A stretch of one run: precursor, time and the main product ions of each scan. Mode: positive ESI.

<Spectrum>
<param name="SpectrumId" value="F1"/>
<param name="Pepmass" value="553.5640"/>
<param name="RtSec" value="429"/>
<peak_list>
<ion peak_mz="252.269" height="4.2"/>
<ion peak_mz="253.272" height="4.0"/>
<ion peak_mz="264.269" height="41.2"/>
<ion peak_mz="265.272" height="43.9"/>
<ion peak_mz="282.278" height="6.3"/>
<ion peak_mz="283.283" height="6.6"/>
<ion peak_mz="505.519" height="3.9"/>
<ion peak_mz="517.518" height="14.2"/>
<ion peak_mz="535.529" height="100.0"/>
</peak_list>
</Spectrum>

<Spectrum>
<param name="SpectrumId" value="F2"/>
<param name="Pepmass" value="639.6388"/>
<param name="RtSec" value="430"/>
<peak_list>
<ion peak_mz="88.114" height="36.1"/>
<ion peak_mz="223.047" height="2.7"/>
<ion peak_mz="264.271" height="6.7"/>
<ion peak_mz="516.508" height="3.1"/>
<ion peak_mz="534.526" height="10.2"/>
<ion peak_mz="534.549" height="7.3"/>
<ion peak_mz="552.527" height="2.2"/>
<ion peak_mz="566.265" height="3.3"/>
<ion peak_mz="622.322" height="42.3"/>
<ion peak_mz="639.641" height="100.0"/>
</peak_list>
</Spectrum>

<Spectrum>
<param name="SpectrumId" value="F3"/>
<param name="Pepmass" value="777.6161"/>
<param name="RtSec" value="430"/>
<peak_list>
<ion peak_mz="307.301" height="6.3"/>
<ion peak_mz="385.274" height="90.3"/>
<ion peak_mz="386.277" height="100.0"/>
<ion peak_mz="392.293" height="75.3"/>
<ion peak_mz="393.297" height="63.7"/>
<ion peak_mz="508.283" height="8.8"/>
<ion peak_mz="509.287" height="13.7"/>
<ion peak_mz="635.540" height="6.7"/>
<ion peak_mz="636.543" height="73.9"/>
<ion peak_mz="759.552" height="13.5"/>
</peak_list>
</Spectrum>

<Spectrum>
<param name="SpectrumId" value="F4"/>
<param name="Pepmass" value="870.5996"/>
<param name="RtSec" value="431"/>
<peak_list>
<ion peak_mz="184.073" height="9.0"/>
<ion peak_mz="729.582" height="17.7"/>
<ion peak_mz="811.530" height="2.3"/>
<ion peak_mz="812.618" height="100.0"/>
</peak_list>
</Spectrum>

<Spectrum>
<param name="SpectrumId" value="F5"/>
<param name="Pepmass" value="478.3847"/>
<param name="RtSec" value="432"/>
<peak_list>
<ion peak_mz="88.080" height="3.6"/>
<ion peak_mz="88.113" height="100.0"/>
<ion peak_mz="95.084" height="5.0"/>
<ion peak_mz="123.081" height="4.2"/>
<ion peak_mz="396.426" height="17.7"/>
<ion peak_mz="460.460" height="10.9"/>
<ion peak_mz="478.384" height="33.0"/>
</peak_list>
</Spectrum>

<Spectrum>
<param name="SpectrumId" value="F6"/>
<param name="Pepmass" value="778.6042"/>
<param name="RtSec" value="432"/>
<peak_list>
<ion peak_mz="385.274" height="24.5"/>
<ion peak_mz="386.278" height="44.4"/>
<ion peak_mz="387.283" height="40.1"/>
<ion peak_mz="389.305" height="14.3"/>
<ion peak_mz="390.276" height="6.6"/>
<ion peak_mz="392.293" height="21.0"/>
<ion peak_mz="393.296" height="23.4"/>
<ion peak_mz="394.299" height="11.9"/>
<ion peak_mz="637.554" height="100.0"/>
<ion peak_mz="760.555" height="5.6"/>
</peak_list>
</Spectrum>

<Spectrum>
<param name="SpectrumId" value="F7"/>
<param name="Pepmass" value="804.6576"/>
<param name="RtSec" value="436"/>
<peak_list>
<ion peak_mz="184.073" height="59.2"/>
<ion peak_mz="386.279" height="5.1"/>
<ion peak_mz="415.323" height="10.8"/>
<ion peak_mz="579.536" height="6.2"/>
<ion peak_mz="580.538" height="23.0"/>
<ion peak_mz="621.492" height="7.5"/>
<ion peak_mz="663.564" height="51.6"/>
<ion peak_mz="745.479" height="11.7"/>
<ion peak_mz="746.608" height="100.0"/>
<ion peak_mz="761.513" height="7.1"/>
</peak_list>
</Spectrum>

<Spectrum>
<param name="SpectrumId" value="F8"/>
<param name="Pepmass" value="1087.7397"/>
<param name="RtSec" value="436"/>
<peak_list>
<ion peak_mz="957.677" height="100.0"/>
<ion peak_mz="1069.726" height="22.3"/>
<ion peak_mz="1087.738" height="61.1"/>
</peak_list>
</Spectrum>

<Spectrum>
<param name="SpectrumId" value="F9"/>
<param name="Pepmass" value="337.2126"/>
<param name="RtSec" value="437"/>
<peak_list>
<ion peak_mz="59.063" height="100.0"/>
<ion peak_mz="175.148" height="3.2"/>
<ion peak_mz="263.239" height="4.5"/>
<ion peak_mz="337.211" height="58.1"/>
</peak_list>
</Spectrum>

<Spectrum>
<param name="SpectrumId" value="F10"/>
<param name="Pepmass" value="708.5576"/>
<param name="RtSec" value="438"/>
<peak_list>
<ion peak_mz="184.071" height="4.1"/>
<ion peak_mz="185.077" height="1.9"/>
<ion peak_mz="363.290" height="28.5"/>
<ion peak_mz="385.274" height="7.9"/>
<ion peak_mz="667.228" height="5.7"/>
<ion peak_mz="667.258" height="3.5"/>
<ion peak_mz="673.500" height="2.8"/>
<ion peak_mz="673.534" height="6.2"/>
<ion peak_mz="691.526" height="14.1"/>
<ion peak_mz="708.548" height="100.0"/>
</peak_list>
</Spectrum>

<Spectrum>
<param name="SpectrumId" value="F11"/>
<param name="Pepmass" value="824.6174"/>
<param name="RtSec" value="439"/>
<peak_list>
<ion peak_mz="184.073" height="11.9"/>
<ion peak_mz="264.268" height="2.3"/>
<ion peak_mz="614.580" height="0.8"/>
<ion peak_mz="626.589" height="7.7"/>
<ion peak_mz="628.605" height="1.2"/>
<ion peak_mz="644.601" height="7.7"/>
<ion peak_mz="662.616" height="0.9"/>
<ion peak_mz="766.612" height="0.8"/>
<ion peak_mz="806.651" height="22.7"/>
<ion peak_mz="824.624" height="100.0"/>
</peak_list>
</Spectrum>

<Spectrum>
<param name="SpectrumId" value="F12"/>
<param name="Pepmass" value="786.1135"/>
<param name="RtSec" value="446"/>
<peak_list>
<ion peak_mz="184.073" height="100.0"/>
<ion peak_mz="185.076" height="2.4"/>
<ion peak_mz="588.573" height="3.5"/>
<ion peak_mz="602.514" height="4.9"/>
<ion peak_mz="606.580" height="5.7"/>
<ion peak_mz="726.509" height="2.5"/>
<ion peak_mz="768.633" height="15.1"/>
<ion peak_mz="784.594" height="2.5"/>
</peak_list>
</Spectrum>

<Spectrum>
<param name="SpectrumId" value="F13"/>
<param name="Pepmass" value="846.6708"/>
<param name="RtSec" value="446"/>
<peak_list>
<ion peak_mz="184.073" height="8.0"/>
<ion peak_mz="661.613" height="6.5"/>
<ion peak_mz="705.582" height="100.0"/>
<ion peak_mz="788.617" height="81.3"/>
</peak_list>
</Spectrum>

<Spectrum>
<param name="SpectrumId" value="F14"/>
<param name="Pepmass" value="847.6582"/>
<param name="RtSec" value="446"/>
<peak_list>
<ion peak_mz="184.073" height="6.5"/>
<ion peak_mz="662.616" height="4.4"/>
<ion peak_mz="705.578" height="8.3"/>
<ion peak_mz="706.585" height="100.0"/>
<ion peak_mz="788.617" height="5.3"/>
<ion peak_mz="789.621" height="67.7"/>
</peak_list>
</Spectrum>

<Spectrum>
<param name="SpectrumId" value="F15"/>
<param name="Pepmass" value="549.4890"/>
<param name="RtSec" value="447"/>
<peak_list>
<ion peak_mz="239.239" height="1.5"/>
<ion peak_mz="252.268" height="4.0"/>
<ion peak_mz="253.271" height="4.0"/>
<ion peak_mz="264.269" height="48.7"/>
<ion peak_mz="265.271" height="49.8"/>
<ion peak_mz="282.280" height="7.3"/>
<ion peak_mz="283.284" height="6.3"/>
<ion peak_mz="519.533" height="3.5"/>
<ion peak_mz="531.534" height="15.1"/>
<ion peak_mz="549.494" height="100.0"/>
</peak_list>
</Spectrum>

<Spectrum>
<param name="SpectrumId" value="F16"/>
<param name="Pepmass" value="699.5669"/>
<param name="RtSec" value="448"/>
<peak_list>
<ion peak_mz="59.063" height="13.2"/>
<ion peak_mz="337.283" height="1.8"/>
<ion peak_mz="402.308" height="4.0"/>
<ion peak_mz="579.528" height="4.8"/>
<ion peak_mz="601.518" height="21.6"/>
<ion peak_mz="617.496" height="1.9"/>
<ion peak_mz="637.481" height="1.9"/>
<ion peak_mz="649.511" height="1.9"/>
<ion peak_mz="682.558" height="3.8"/>
<ion peak_mz="699.566" height="100.0"/>
</peak_list>
</Spectrum>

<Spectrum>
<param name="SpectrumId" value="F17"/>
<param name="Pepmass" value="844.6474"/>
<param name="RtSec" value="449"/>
<peak_list>
<ion peak_mz="184.072" height="11.1"/>
<ion peak_mz="197.080" height="10.7"/>
<ion peak_mz="659.599" height="36.6"/>
<ion peak_mz="682.636" height="8.8"/>
<ion peak_mz="784.517" height="10.1"/>
<ion peak_mz="784.584" height="11.2"/>
<ion peak_mz="785.440" height="11.9"/>
<ion peak_mz="785.553" height="26.8"/>
<ion peak_mz="786.599" height="100.0"/>
<ion peak_mz="827.621" height="14.2"/>
</peak_list>
</Spectrum>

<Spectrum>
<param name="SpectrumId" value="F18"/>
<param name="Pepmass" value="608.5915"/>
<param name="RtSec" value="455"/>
<peak_list>
<ion peak_mz="327.074" height="6.2"/>
<ion peak_mz="383.140" height="9.2"/>
<ion peak_mz="384.147" height="11.0"/>
<ion peak_mz="439.198" height="15.3"/>
<ion peak_mz="440.209" height="30.7"/>
<ion peak_mz="495.264" height="20.0"/>
<ion peak_mz="496.267" height="100.0"/>
<ion peak_mz="551.328" height="12.8"/>
<ion peak_mz="552.332" height="86.7"/>
<ion peak_mz="608.598" height="8.9"/>
</peak_list>
</Spectrum>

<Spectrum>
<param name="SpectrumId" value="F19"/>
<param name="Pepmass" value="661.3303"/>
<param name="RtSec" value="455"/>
<peak_list>
<ion peak_mz="295.241" height="5.3"/>
<ion peak_mz="296.246" height="5.6"/>
<ion peak_mz="313.272" height="65.6"/>
<ion peak_mz="314.276" height="55.8"/>
<ion peak_mz="339.291" height="20.5"/>
<ion peak_mz="340.294" height="20.0"/>
<ion peak_mz="387.290" height="30.7"/>
<ion peak_mz="388.293" height="46.7"/>
<ion peak_mz="626.523" height="49.5"/>
<ion peak_mz="644.533" height="100.0"/>
</peak_list>
</Spectrum>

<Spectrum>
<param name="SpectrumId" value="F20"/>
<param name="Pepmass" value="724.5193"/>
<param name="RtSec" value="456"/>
<peak_list>
<ion peak_mz="495.266" height="4.8"/>
<ion peak_mz="496.269" height="8.3"/>
<ion peak_mz="551.326" height="4.0"/>
<ion peak_mz="552.332" height="13.2"/>
<ion peak_mz="607.392" height="4.7"/>
<ion peak_mz="608.395" height="23.2"/>
<ion peak_mz="663.453" height="9.2"/>
<ion peak_mz="664.458" height="100.0"/>
<ion peak_mz="724.519" height="29.4"/>
</peak_list>
</Spectrum>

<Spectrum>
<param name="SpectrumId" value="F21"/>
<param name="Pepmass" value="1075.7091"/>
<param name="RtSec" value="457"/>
<peak_list>
<ion peak_mz="413.266" height="14.7"/>
<ion peak_mz="685.436" height="91.6"/>
<ion peak_mz="1075.714" height="100.0"/>
</peak_list>
</Spectrum>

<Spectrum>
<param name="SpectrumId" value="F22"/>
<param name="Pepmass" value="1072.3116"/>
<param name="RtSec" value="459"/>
<peak_list>
<ion peak_mz="355.071" height="11.3"/>
<ion peak_mz="371.101" height="11.5"/>
<ion peak_mz="429.091" height="10.4"/>
<ion peak_mz="445.122" height="9.0"/>
<ion peak_mz="503.113" height="3.8"/>
<ion peak_mz="663.457" height="4.5"/>
<ion peak_mz="664.458" height="11.3"/>
<ion peak_mz="665.466" height="9.6"/>
<ion peak_mz="1037.273" height="7.8"/>
<ion peak_mz="1072.312" height="100.0"/>
</peak_list>
</Spectrum>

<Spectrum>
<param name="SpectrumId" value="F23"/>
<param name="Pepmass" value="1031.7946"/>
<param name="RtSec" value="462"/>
<peak_list>
<ion peak_mz="413.267" height="14.5"/>
<ion peak_mz="641.510" height="100.0"/>
<ion peak_mz="1031.788" height="24.4"/>
</peak_list>
</Spectrum>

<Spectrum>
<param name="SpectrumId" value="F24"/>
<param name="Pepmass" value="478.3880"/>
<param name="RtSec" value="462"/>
<peak_list>
<ion peak_mz="88.113" height="95.3"/>
<ion peak_mz="478.390" height="100.0"/>
</peak_list>
</Spectrum>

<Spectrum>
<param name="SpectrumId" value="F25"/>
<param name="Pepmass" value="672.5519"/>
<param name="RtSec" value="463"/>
<peak_list>
<ion peak_mz="197.129" height="4.2"/>
<ion peak_mz="293.239" height="4.6"/>
<ion peak_mz="311.235" height="4.6"/>
<ion peak_mz="327.291" height="51.4"/>
<ion peak_mz="385.267" height="3.1"/>
<ion peak_mz="385.281" height="9.0"/>
<ion peak_mz="613.328" height="2.8"/>
<ion peak_mz="637.532" height="28.4"/>
<ion peak_mz="655.543" height="19.3"/>
<ion peak_mz="672.553" height="100.0"/>
</peak_list>
</Spectrum>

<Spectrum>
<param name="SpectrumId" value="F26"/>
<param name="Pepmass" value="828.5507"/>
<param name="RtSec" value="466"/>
<peak_list>
<ion peak_mz="184.073" height="2.0"/>
<ion peak_mz="197.081" height="2.3"/>
<ion peak_mz="645.487" height="9.3"/>
<ion peak_mz="648.622" height="1.0"/>
<ion peak_mz="768.521" height="2.5"/>
<ion peak_mz="769.480" height="12.1"/>
<ion peak_mz="785.548" height="1.7"/>
<ion peak_mz="793.613" height="4.7"/>
<ion peak_mz="810.675" height="2.3"/>
<ion peak_mz="828.557" height="100.0"/>
</peak_list>
</Spectrum>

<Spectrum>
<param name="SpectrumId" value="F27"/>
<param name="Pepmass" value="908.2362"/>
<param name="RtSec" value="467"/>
<peak_list>
<ion peak_mz="281.054" height="4.3"/>
<ion peak_mz="297.076" height="2.7"/>
<ion peak_mz="341.018" height="3.9"/>
<ion peak_mz="355.072" height="14.4"/>
<ion peak_mz="371.102" height="16.4"/>
<ion peak_mz="429.087" height="7.5"/>
<ion peak_mz="445.121" height="11.7"/>
<ion peak_mz="519.140" height="2.3"/>
<ion peak_mz="785.129" height="1.8"/>
<ion peak_mz="908.230" height="100.0"/>
</peak_list>
</Spectrum>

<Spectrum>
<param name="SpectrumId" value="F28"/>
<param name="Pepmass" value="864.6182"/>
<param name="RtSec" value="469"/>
<peak_list>
<ion peak_mz="184.072" height="12.4"/>
<ion peak_mz="279.160" height="6.3"/>
<ion peak_mz="313.272" height="4.0"/>
<ion peak_mz="551.506" height="5.5"/>
<ion peak_mz="586.549" height="5.9"/>
<ion peak_mz="806.569" height="100.0"/>
</peak_list>
</Spectrum>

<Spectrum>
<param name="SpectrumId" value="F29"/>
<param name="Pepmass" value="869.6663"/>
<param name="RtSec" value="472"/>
<peak_list>
<ion peak_mz="301.141" height="52.8"/>
<ion peak_mz="591.497" height="100.0"/>
<ion peak_mz="793.676" height="7.4"/>
<ion peak_mz="809.651" height="7.6"/>
<ion peak_mz="811.599" height="2.6"/>
<ion peak_mz="869.657" height="59.0"/>
</peak_list>
</Spectrum>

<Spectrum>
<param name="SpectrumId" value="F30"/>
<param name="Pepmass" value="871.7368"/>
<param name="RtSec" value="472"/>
<peak_list>
<ion peak_mz="184.074" height="11.4"/>
<ion peak_mz="301.144" height="14.4"/>
<ion peak_mz="302.146" height="12.1"/>
<ion peak_mz="303.148" height="3.9"/>
<ion peak_mz="591.475" height="2.5"/>
<ion peak_mz="591.498" height="6.5"/>
<ion peak_mz="592.499" height="19.7"/>
<ion peak_mz="593.502" height="27.3"/>
<ion peak_mz="813.689" height="100.0"/>
<ion peak_mz="871.743" height="31.8"/>
</peak_list>
</Spectrum>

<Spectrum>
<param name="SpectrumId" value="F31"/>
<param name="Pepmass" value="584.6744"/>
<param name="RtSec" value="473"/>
<peak_list>
<ion peak_mz="311.244" height="11.4"/>
<ion peak_mz="311.261" height="27.2"/>
<ion peak_mz="313.272" height="23.9"/>
<ion peak_mz="549.476" height="100.0"/>
<ion peak_mz="549.561" height="12.1"/>
<ion peak_mz="549.594" height="12.1"/>
<ion peak_mz="551.505" height="30.2"/>
<ion peak_mz="567.454" height="9.2"/>
<ion peak_mz="567.468" height="18.4"/>
<ion peak_mz="567.536" height="15.3"/>
</peak_list>
</Spectrum>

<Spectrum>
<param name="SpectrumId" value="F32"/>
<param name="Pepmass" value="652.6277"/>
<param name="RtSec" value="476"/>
<peak_list>
<ion peak_mz="264.269" height="11.0"/>
<ion peak_mz="353.269" height="16.8"/>
<ion peak_mz="355.288" height="7.9"/>
<ion peak_mz="381.301" height="100.0"/>
<ion peak_mz="547.473" height="57.8"/>
<ion peak_mz="575.501" height="16.3"/>
<ion peak_mz="616.607" height="12.8"/>
<ion peak_mz="617.539" height="6.0"/>
<ion peak_mz="634.610" height="49.7"/>
<ion peak_mz="652.631" height="57.6"/>
</peak_list>
</Spectrum>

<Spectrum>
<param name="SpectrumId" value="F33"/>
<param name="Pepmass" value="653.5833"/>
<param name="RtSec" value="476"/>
<peak_list>
<ion peak_mz="59.063" height="12.1"/>
<ion peak_mz="354.269" height="1.7"/>
<ion peak_mz="355.289" height="1.4"/>
<ion peak_mz="381.302" height="8.4"/>
<ion peak_mz="382.305" height="10.2"/>
<ion peak_mz="548.479" height="7.8"/>
<ion peak_mz="576.498" height="1.6"/>
<ion peak_mz="617.628" height="1.5"/>
<ion peak_mz="635.617" height="8.5"/>
<ion peak_mz="653.575" height="100.0"/>
</peak_list>
</Spectrum>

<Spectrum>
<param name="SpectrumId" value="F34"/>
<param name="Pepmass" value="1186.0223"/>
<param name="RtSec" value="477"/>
<peak_list>
<ion peak_mz="591.494" height="31.5"/>
<ion peak_mz="617.513" height="100.0"/>
<ion peak_mz="1186.026" height="42.6"/>
</peak_list>
</Spectrum>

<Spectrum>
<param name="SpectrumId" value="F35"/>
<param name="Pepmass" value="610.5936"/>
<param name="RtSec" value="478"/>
<peak_list>
<ion peak_mz="59.063" height="19.4"/>
<ion peak_mz="311.258" height="14.0"/>
<ion peak_mz="313.272" height="64.9"/>
<ion peak_mz="337.275" height="57.8"/>
<ion peak_mz="339.292" height="18.5"/>
<ion peak_mz="575.504" height="100.0"/>
<ion peak_mz="593.516" height="13.8"/>
<ion peak_mz="593.556" height="19.5"/>
<ion peak_mz="593.585" height="29.1"/>
<ion peak_mz="610.587" height="45.9"/>
</peak_list>
</Spectrum>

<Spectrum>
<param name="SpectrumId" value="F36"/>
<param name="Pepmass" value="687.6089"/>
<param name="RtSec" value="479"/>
<peak_list>
<ion peak_mz="311.239" height="11.4"/>
<ion peak_mz="312.243" height="11.5"/>
<ion peak_mz="341.305" height="100.0"/>
<ion peak_mz="342.308" height="96.9"/>
<ion peak_mz="385.277" height="12.8"/>
<ion peak_mz="386.279" height="20.5"/>
<ion peak_mz="391.286" height="7.9"/>
<ion peak_mz="392.289" height="14.0"/>
<ion peak_mz="652.538" height="31.2"/>
<ion peak_mz="670.550" height="52.3"/>
</peak_list>
</Spectrum>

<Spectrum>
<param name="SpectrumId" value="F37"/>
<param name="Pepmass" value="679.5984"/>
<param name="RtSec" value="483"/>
<peak_list>
<ion peak_mz="59.062" height="12.4"/>
<ion peak_mz="379.283" height="1.5"/>
<ion peak_mz="381.302" height="4.1"/>
<ion peak_mz="382.302" height="5.5"/>
<ion peak_mz="407.315" height="4.8"/>
<ion peak_mz="408.321" height="7.7"/>
<ion peak_mz="574.492" height="10.8"/>
<ion peak_mz="602.521" height="1.3"/>
<ion peak_mz="662.554" height="3.4"/>
<ion peak_mz="679.590" height="100.0"/>
</peak_list>
</Spectrum>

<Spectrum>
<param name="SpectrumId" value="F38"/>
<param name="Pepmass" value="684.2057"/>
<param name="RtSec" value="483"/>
<peak_list>
<ion peak_mz="207.028" height="2.0"/>
<ion peak_mz="221.083" height="3.2"/>
<ion peak_mz="266.999" height="1.7"/>
<ion peak_mz="281.050" height="2.4"/>
<ion peak_mz="341.018" height="14.1"/>
<ion peak_mz="355.071" height="7.9"/>
<ion peak_mz="400.986" height="1.9"/>
<ion peak_mz="429.088" height="20.4"/>
<ion peak_mz="667.475" height="1.6"/>
<ion peak_mz="684.205" height="100.0"/>
</peak_list>
</Spectrum>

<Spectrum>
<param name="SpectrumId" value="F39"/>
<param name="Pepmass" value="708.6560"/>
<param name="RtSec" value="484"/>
<peak_list>
<ion peak_mz="88.114" height="29.0"/>
<ion peak_mz="184.070" height="5.5"/>
<ion peak_mz="429.242" height="5.6"/>
<ion peak_mz="495.266" height="4.8"/>
<ion peak_mz="551.331" height="17.1"/>
<ion peak_mz="602.603" height="5.7"/>
<ion peak_mz="607.385" height="17.3"/>
<ion peak_mz="663.453" height="49.2"/>
<ion peak_mz="693.546" height="4.6"/>
<ion peak_mz="708.659" height="100.0"/>
</peak_list>
</Spectrum>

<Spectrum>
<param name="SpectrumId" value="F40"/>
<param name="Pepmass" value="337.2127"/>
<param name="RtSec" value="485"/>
<peak_list>
<ion peak_mz="59.063" height="100.0"/>
<ion peak_mz="337.212" height="62.4"/>
</peak_list>
</Spectrum>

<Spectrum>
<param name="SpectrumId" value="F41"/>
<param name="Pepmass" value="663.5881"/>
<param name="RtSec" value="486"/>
<peak_list>
<ion peak_mz="341.304" height="7.5"/>
<ion peak_mz="342.309" height="8.4"/>
<ion peak_mz="383.140" height="7.6"/>
<ion peak_mz="439.203" height="27.5"/>
<ion peak_mz="495.266" height="84.3"/>
<ion peak_mz="551.328" height="81.5"/>
<ion peak_mz="607.392" height="100.0"/>
<ion peak_mz="628.547" height="3.1"/>
<ion peak_mz="646.558" height="7.3"/>
<ion peak_mz="663.582" height="19.7"/>
</peak_list>
</Spectrum>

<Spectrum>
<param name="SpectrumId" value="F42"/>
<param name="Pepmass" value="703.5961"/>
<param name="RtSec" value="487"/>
<peak_list>
<ion peak_mz="59.065" height="36.1"/>
<ion peak_mz="184.072" height="93.1"/>
<ion peak_mz="340.282" height="22.1"/>
<ion peak_mz="518.434" height="24.2"/>
<ion peak_mz="643.500" height="65.1"/>
<ion peak_mz="643.519" height="74.3"/>
<ion peak_mz="643.554" height="20.3"/>
<ion peak_mz="645.548" height="27.0"/>
<ion peak_mz="671.642" height="100.0"/>
<ion peak_mz="685.654" height="27.9"/>
</peak_list>
</Spectrum>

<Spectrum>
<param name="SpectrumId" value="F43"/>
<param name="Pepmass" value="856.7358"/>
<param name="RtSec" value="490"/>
<peak_list>
<ion peak_mz="673.511" height="84.4"/>
<ion peak_mz="676.645" height="14.9"/>
<ion peak_mz="773.544" height="20.2"/>
<ion peak_mz="780.668" height="25.6"/>
<ion peak_mz="791.556" height="15.0"/>
<ion peak_mz="796.556" height="13.6"/>
<ion peak_mz="796.613" height="11.7"/>
<ion peak_mz="797.509" height="100.0"/>
<ion peak_mz="821.672" height="11.0"/>
<ion peak_mz="838.703" height="52.6"/>
</peak_list>
</Spectrum>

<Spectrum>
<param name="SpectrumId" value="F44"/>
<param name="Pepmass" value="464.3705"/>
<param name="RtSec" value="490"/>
<peak_list>
<ion peak_mz="74.098" height="100.0"/>
<ion peak_mz="88.116" height="6.4"/>
<ion peak_mz="149.027" height="10.4"/>
<ion peak_mz="171.139" height="13.4"/>
<ion peak_mz="382.400" height="6.7"/>
<ion peak_mz="447.099" height="18.0"/>
</peak_list>
</Spectrum>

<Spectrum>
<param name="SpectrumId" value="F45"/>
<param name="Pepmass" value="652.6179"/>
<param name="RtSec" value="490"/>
<peak_list>
<ion peak_mz="59.065" height="7.4"/>
<ion peak_mz="265.252" height="4.3"/>
<ion peak_mz="327.294" height="9.8"/>
<ion peak_mz="337.268" height="7.9"/>
<ion peak_mz="339.297" height="36.6"/>
<ion peak_mz="353.306" height="29.3"/>
<ion peak_mz="593.609" height="6.3"/>
<ion peak_mz="594.597" height="4.7"/>
<ion peak_mz="617.551" height="100.0"/>
<ion peak_mz="635.565" height="21.3"/>
</peak_list>
</Spectrum>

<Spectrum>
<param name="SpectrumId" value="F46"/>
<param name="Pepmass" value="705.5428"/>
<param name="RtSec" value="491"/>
<peak_list>
<ion peak_mz="59.063" height="16.9"/>
<ion peak_mz="407.316" height="75.3"/>
<ion peak_mz="408.320" height="100.0"/>
<ion peak_mz="410.334" height="5.4"/>
<ion peak_mz="572.484" height="8.1"/>
<ion peak_mz="599.502" height="14.8"/>
<ion peak_mz="600.505" height="97.7"/>
<ion peak_mz="670.520" height="5.5"/>
<ion peak_mz="688.561" height="51.2"/>
<ion peak_mz="703.329" height="6.9"/>
</peak_list>
</Spectrum>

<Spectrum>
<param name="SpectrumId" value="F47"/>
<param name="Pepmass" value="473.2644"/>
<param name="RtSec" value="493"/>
<peak_list>
<ion peak_mz="59.064" height="13.2"/>
<ion peak_mz="88.118" height="1.2"/>
<ion peak_mz="301.134" height="8.8"/>
<ion peak_mz="413.270" height="5.7"/>
<ion peak_mz="473.266" height="100.0"/>
</peak_list>
</Spectrum>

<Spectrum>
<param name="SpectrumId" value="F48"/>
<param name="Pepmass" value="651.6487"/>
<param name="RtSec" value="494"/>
<peak_list>
<ion peak_mz="59.062" height="6.7"/>
<ion peak_mz="301.142" height="2.8"/>
<ion peak_mz="593.575" height="2.9"/>
<ion peak_mz="593.612" height="2.2"/>
<ion peak_mz="616.607" height="3.5"/>
<ion peak_mz="633.622" height="2.9"/>
<ion peak_mz="633.644" height="6.0"/>
<ion peak_mz="633.674" height="2.5"/>
<ion peak_mz="634.615" height="5.3"/>
<ion peak_mz="651.651" height="100.0"/>
</peak_list>
</Spectrum>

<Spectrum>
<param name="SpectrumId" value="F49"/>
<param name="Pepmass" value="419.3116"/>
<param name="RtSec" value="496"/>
<peak_list>
<ion peak_mz="57.075" height="13.3"/>
<ion peak_mz="69.068" height="4.2"/>
<ion peak_mz="71.083" height="4.3"/>
<ion peak_mz="71.087" height="8.5"/>
<ion peak_mz="85.098" height="9.3"/>
<ion peak_mz="127.156" height="4.3"/>
<ion peak_mz="149.022" height="100.0"/>
<ion peak_mz="275.179" height="10.5"/>
<ion peak_mz="293.173" height="13.0"/>
<ion peak_mz="361.332" height="4.8"/>
</peak_list>
</Spectrum>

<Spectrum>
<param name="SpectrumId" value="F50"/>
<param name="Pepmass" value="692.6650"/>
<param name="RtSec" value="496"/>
<peak_list>
<ion peak_mz="301.142" height="22.0"/>
<ion peak_mz="302.146" height="13.0"/>
<ion peak_mz="395.316" height="40.0"/>
<ion peak_mz="413.270" height="49.2"/>
<ion peak_mz="414.272" height="76.0"/>
<ion peak_mz="421.331" height="55.0"/>
<ion peak_mz="573.489" height="58.3"/>
<ion peak_mz="577.522" height="12.7"/>
<ion peak_mz="675.567" height="15.9"/>
<ion peak_mz="692.662" height="100.0"/>
</peak_list>
</Spectrum>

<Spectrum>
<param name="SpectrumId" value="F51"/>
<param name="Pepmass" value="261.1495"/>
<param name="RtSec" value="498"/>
<peak_list>
<ion peak_mz="98.977" height="100.0"/>
<ion peak_mz="99.981" height="23.1"/>
<ion peak_mz="139.998" height="27.3"/>
<ion peak_mz="159.000" height="43.7"/>
<ion peak_mz="160.001" height="29.2"/>
<ion peak_mz="160.029" height="4.9"/>
<ion peak_mz="226.151" height="5.8"/>
<ion peak_mz="242.962" height="24.0"/>
</peak_list>
</Spectrum>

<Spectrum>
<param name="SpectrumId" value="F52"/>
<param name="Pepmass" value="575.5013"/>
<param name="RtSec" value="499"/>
<peak_list>
<ion peak_mz="149.022" height="11.4"/>
<ion peak_mz="150.028" height="3.5"/>
<ion peak_mz="205.087" height="7.1"/>
<ion peak_mz="206.089" height="4.5"/>
<ion peak_mz="279.158" height="19.0"/>
<ion peak_mz="280.162" height="16.1"/>
<ion peak_mz="297.184" height="1.4"/>
<ion peak_mz="540.549" height="1.6"/>
<ion peak_mz="557.513" height="0.8"/>
<ion peak_mz="575.501" height="100.0"/>
</peak_list>
</Spectrum>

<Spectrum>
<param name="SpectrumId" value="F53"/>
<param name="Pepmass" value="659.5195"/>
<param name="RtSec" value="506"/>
<peak_list>
<ion peak_mz="264.270" height="2.4"/>
<ion peak_mz="313.264" height="1.1"/>
<ion peak_mz="313.281" height="2.5"/>
<ion peak_mz="501.446" height="1.8"/>
<ion peak_mz="571.466" height="1.4"/>
<ion peak_mz="630.617" height="2.5"/>
<ion peak_mz="642.416" height="1.5"/>
<ion peak_mz="642.483" height="2.0"/>
<ion peak_mz="642.596" height="1.0"/>
<ion peak_mz="659.528" height="100.0"/>
</peak_list>
</Spectrum>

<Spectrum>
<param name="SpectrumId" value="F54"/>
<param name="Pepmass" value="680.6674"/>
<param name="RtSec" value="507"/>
<peak_list>
<ion peak_mz="59.063" height="9.4"/>
<ion peak_mz="381.301" height="37.9"/>
<ion peak_mz="383.316" height="34.1"/>
<ion peak_mz="407.316" height="47.6"/>
<ion peak_mz="409.332" height="45.1"/>
<ion peak_mz="495.266" height="15.5"/>
<ion peak_mz="551.328" height="20.3"/>
<ion peak_mz="575.504" height="84.4"/>
<ion peak_mz="607.391" height="31.2"/>
<ion peak_mz="663.456" height="100.0"/>
</peak_list>
</Spectrum>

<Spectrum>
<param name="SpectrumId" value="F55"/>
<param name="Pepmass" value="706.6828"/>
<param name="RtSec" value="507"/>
<peak_list>
<ion peak_mz="59.063" height="19.7"/>
<ion peak_mz="184.073" height="2.3"/>
<ion peak_mz="264.270" height="1.6"/>
<ion peak_mz="409.331" height="4.0"/>
<ion peak_mz="435.347" height="3.1"/>
<ion peak_mz="573.486" height="3.1"/>
<ion peak_mz="601.518" height="1.8"/>
<ion peak_mz="630.617" height="8.0"/>
<ion peak_mz="648.628" height="1.7"/>
<ion peak_mz="706.680" height="100.0"/>
</peak_list>
</Spectrum>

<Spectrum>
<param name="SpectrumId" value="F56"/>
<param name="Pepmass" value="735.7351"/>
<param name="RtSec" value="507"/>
<peak_list>
<ion peak_mz="88.113" height="27.0"/>
<ion peak_mz="184.072" height="12.0"/>
<ion peak_mz="185.077" height="1.8"/>
<ion peak_mz="264.267" height="3.6"/>
<ion peak_mz="282.275" height="0.6"/>
<ion peak_mz="612.607" height="1.8"/>
<ion peak_mz="630.618" height="22.8"/>
<ion peak_mz="648.627" height="10.1"/>
<ion peak_mz="733.382" height="1.2"/>
<ion peak_mz="735.734" height="100.0"/>
</peak_list>
</Spectrum>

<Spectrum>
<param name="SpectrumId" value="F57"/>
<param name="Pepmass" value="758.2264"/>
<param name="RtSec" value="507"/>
<peak_list>
<ion peak_mz="147.066" height="1.6"/>
<ion peak_mz="184.073" height="6.6"/>
<ion peak_mz="221.084" height="3.4"/>
<ion peak_mz="281.051" height="15.9"/>
<ion peak_mz="341.017" height="7.1"/>
<ion peak_mz="355.068" height="5.1"/>
<ion peak_mz="415.037" height="5.2"/>
<ion peak_mz="429.089" height="8.7"/>
<ion peak_mz="503.107" height="14.3"/>
<ion peak_mz="758.221" height="100.0"/>
</peak_list>
</Spectrum>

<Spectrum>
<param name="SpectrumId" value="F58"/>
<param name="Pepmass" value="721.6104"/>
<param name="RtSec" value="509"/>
<peak_list>
<ion peak_mz="59.063" height="24.8"/>
<ion peak_mz="184.078" height="1.8"/>
<ion peak_mz="264.271" height="1.0"/>
<ion peak_mz="579.524" height="0.9"/>
<ion peak_mz="580.541" height="4.4"/>
<ion peak_mz="630.610" height="3.1"/>
<ion peak_mz="648.619" height="0.9"/>
<ion peak_mz="719.300" height="1.1"/>
<ion peak_mz="721.603" height="100.0"/>
</peak_list>
</Spectrum>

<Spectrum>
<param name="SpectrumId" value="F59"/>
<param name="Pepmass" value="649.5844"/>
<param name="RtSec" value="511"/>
<peak_list>
<ion peak_mz="262.250" height="5.3"/>
<ion peak_mz="263.257" height="3.6"/>
<ion peak_mz="264.268" height="13.4"/>
<ion peak_mz="265.271" height="11.7"/>
<ion peak_mz="282.281" height="2.5"/>
<ion peak_mz="601.612" height="3.0"/>
<ion peak_mz="613.611" height="9.4"/>
<ion peak_mz="631.622" height="100.0"/>
</peak_list>
</Spectrum>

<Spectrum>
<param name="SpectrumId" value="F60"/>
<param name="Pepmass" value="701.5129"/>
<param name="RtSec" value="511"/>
<peak_list>
<ion peak_mz="581.535" height="2.2"/>
<ion peak_mz="603.528" height="1.8"/>
<ion peak_mz="619.509" height="0.6"/>
<ion peak_mz="683.672" height="1.3"/>
<ion peak_mz="684.593" height="1.2"/>
<ion peak_mz="701.512" height="100.0"/>
</peak_list>
</Spectrum>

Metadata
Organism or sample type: Mus musculus
Sample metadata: genotype: wild type; material: tibialis anterior skeletal muscle; method: positive mode
Project: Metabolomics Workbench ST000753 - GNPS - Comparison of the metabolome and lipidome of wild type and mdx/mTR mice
